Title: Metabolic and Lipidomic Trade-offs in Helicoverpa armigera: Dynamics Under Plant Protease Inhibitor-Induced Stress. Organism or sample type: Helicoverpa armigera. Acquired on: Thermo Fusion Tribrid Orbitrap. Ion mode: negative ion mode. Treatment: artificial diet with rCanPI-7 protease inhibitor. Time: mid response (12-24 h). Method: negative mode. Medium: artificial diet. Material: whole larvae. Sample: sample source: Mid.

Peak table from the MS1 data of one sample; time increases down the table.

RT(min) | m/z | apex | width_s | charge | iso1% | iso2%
8.77 | 777.4184 | 1.8e4 | 16 | 1 | 38 | -
8.77 | 597.3931 | 1.6e4 | 18 | - | - | -
8.77 | 729.4922 | 1.4e4 | 22 | - | - | -
8.77 | 1048.5338 | 1.1e4 | 18 | - | - | -
8.77 | 715.5376 | 9.9e3 | 11 | - | - | -
8.77 | 561.4165 | 9.7e3 | 9 | - | - | -
8.80 | 756.5201 | 8.2e4 | 23 | 1 | 45 | -
8.80 | 604.8724 | 3.1e4 | 99 | - | - | -
8.80 | 910.5438 | 3.0e4 | 20 | 1 | 52 | -
8.80 | 581.3525 | 2.1e4 | 27 | 1 | 38 | -
8.80 | 804.4835 | 1.8e4 | 23 | - | - | -
8.80 | 555.3599 | 1.5e4 | 7 | - | - | -
8.80 | 1046.5185 | 1.3e4 | 13 | - | - | -
8.80 | 555.3167 | 1.2e4 | 16 | - | - | -
8.80 | 795.4763 | 9.6e3 | 11 | - | - | -
8.80 | 892.4937 | 9.5e3 | 27 | - | - | -
8.83 | 693.4956 | 8.5e4 | 14 | 1 | 47 | -
8.83 | 565.4481 | 6.7e4 | 72 | 1 | 38 | -
8.83 | 613.3882 | 3.8e4 | 13 | - | - | -
8.83 | 623.3244 | 3.5e4 | 14 | 1 | 33 | -
8.83 | 978.5311 | 1.9e4 | 16 | 1 | 64 | -
8.83 | 691.3119 | 1.3e4 | 14 | - | - | -
8.83 | 819.4762 | 1.2e4 | 14 | - | - | -
8.83 | 725.8767 | 1.1e4 | 95 | - | - | -
8.83 | 662.8305 | 1.1e4 | 84 | - | - | -
8.83 | 615.3846 | 1.0e4 | 11 | - | - | -
8.86 | 792.8609 | 3.6e4 | 65 | - | - | -
8.86 | 782.8321 | 2.8e4 | 59 | - | - | -
8.86 | 807.4732 | 2.3e4 | 11 | 1 | 55 | -
8.86 | 619.4223 | 2.1e4 | 14 | 1 | 48 | -
8.86 | 432.8654 | 1.9e4 | 95 | - | - | -
8.86 | 751.4888 | 1.9e4 | 14 | 1 | 48 | -
8.86 | 691.4048 | 1.4e4 | 14 | - | - | -
8.86 | 713.2936 | 1.4e4 | 18 | - | - | -
8.86 | 786.8443 | 1.1e4 | 56 | - | - | -
8.86 | 609.3934 | 1.1e4 | 11 | - | - | -
8.89 | 738.5089 | 9.3e4 | 22 | 1 | 43 | -
8.89 | 539.3418 | 5.2e4 | 18 | 1 | 29 | -
8.89 | 736.5201 | 2.0e4 | 18 | - | - | -
8.89 | 775.3860 | 1.7e4 | 11 | - | - | -
8.89 | 430.9282 | 1.0e4 | 80 | - | - | -
8.92 | 782.4774 | 8.3e4 | 14 | 1 | 46 | -
8.92 | 625.4235 | 1.7e4 | 25 | - | - | -
8.92 | 614.3917 | 1.3e4 | 13 | - | - | -
8.92 | 850.4645 | 1.1e4 | 9 | - | - | -
8.92 | 633.4368 | 1.1e4 | 39 | - | - | -
8.95 | 656.4025 | 3.4e4 | 14 | 1 | 48 | -
8.95 | 947.4379 | 2.0e4 | 14 | 1 | 49 | -
8.95 | 1083.4132 | 1.3e4 | 14 | - | - | -
8.98 | 957.4667 | 7.4e4 | 16 | 1 | 52 | 16
8.98 | 1025.4542 | 5.5e4 | 16 | 1 | 60 | 16
8.98 | 569.4798 | 4.6e4 | 39 | 1 | 52 | -
8.98 | 1093.4416 | 3.9e4 | 14 | 1 | 65 | -
8.98 | 743.4758 | 3.8e4 | 13 | 1 | 40 | 25
8.98 | 721.4938 | 3.4e4 | 13 | 1 | 51 | 31
8.98 | 1161.4289 | 3.3e4 | 14 | 1 | 53 | -
8.98 | 811.4633 | 3.0e4 | 13 | 1 | 52 | -
8.98 | 1015.4255 | 2.3e4 | 14 | 1 | 50 | -
8.98 | 879.4507 | 2.2e4 | 14 | 1 | 48 | -
8.98 | 495.4060 | 2.2e4 | 20 | - | - | -
8.98 | 762.5359 | 2.2e4 | 16 | 1 | 57 | -
8.98 | 963.5845 | 1.6e4 | 11 | - | - | -
8.98 | 770.4959 | 1.5e4 | 11 | - | - | -
8.98 | 729.3819 | 1.1e4 | 11 | - | - | -
8.98 | 1151.4005 | 9.2e3 | 9 | - | - | -
9.01 | 767.4878 | 7.6e4 | 16 | 1 | 50 | -
9.01 | 776.5460 | 2.2e4 | 14 | 1 | 43 | -
9.01 | 505.3329 | 1.9e4 | 13 | 1 | 39 | -
9.01 | 704.4421 | 1.5e4 | 25 | - | - | -
9.01 | 535.4374 | 1.3e4 | 36 | - | - | -
9.01 | 711.5061 | 1.3e4 | 14 | - | - | -
9.01 | 806.4956 | 1.2e4 | 20 | - | - | -
9.01 | 835.4758 | 1.2e4 | 11 | - | - | -
9.04 | 629.4558 | 3.2e4 | 22 | 1 | 43 | 31
9.04 | 341.3063 | 3.2e4 | 22 | 1 | 24 | -
9.04 | 681.5439 | 2.7e4 | 25 | - | - | -
9.04 | 733.5148 | 2.3e4 | 14 | 1 | 57 | -
9.04 | 780.4833 | 2.0e4 | 22 | 1 | 47 | -
9.04 | 597.5011 | 1.5e4 | 34 | 1 | 58 | -
9.04 | 802.5615 | 1.5e4 | 123 | - | - | -
9.04 | 345.1045 | 1.1e4 | 216 | - | - | -
9.04 | 1137.3793 | 1.1e4 | 31 | - | - | -
9.07 | 729.4546 | 7.3e4 | 32 | 1 | 48 | 11
9.07 | 635.4515 | 6.8e4 | 41 | 1 | 40 | -
9.07 | 797.4421 | 5.1e4 | 23 | 1 | 44 | -
9.07 | 846.5301 | 4.1e4 | 14 | 1 | 53 | -
9.07 | 758.4777 | 4.1e4 | 14 | 1 | 42 | -
9.07 | 865.4295 | 3.5e4 | 25 | 1 | 51 | -
9.07 | 796.5145 | 3.5e4 | 14 | 1 | 41 | -
9.07 | 771.4264 | 2.2e4 | 45 | 1 | 45 | -
9.07 | 651.4373 | 1.6e4 | 23 | 1 | 58 | -
9.07 | 1069.3919 | 1.4e4 | 23 | - | - | -
9.07 | 864.5985 | 1.4e4 | 14 | 1 | 62 | -
9.07 | 934.4200 | 1.3e4 | 31 | - | - | -
9.07 | 719.4256 | 1.3e4 | 38 | - | - | -
9.07 | 855.4011 | 1.2e4 | 22 | - | - | -
9.07 | 527.8719 | 1.1e4 | 47 | - | - | -
9.07 | 517.3904 | 1.0e4 | 25 | - | - | -
9.10 | 703.4389 | 3.5e4 | 43 | - | - | -
9.10 | 1001.4044 | 1.8e4 | 20 | 1 | 41 | -
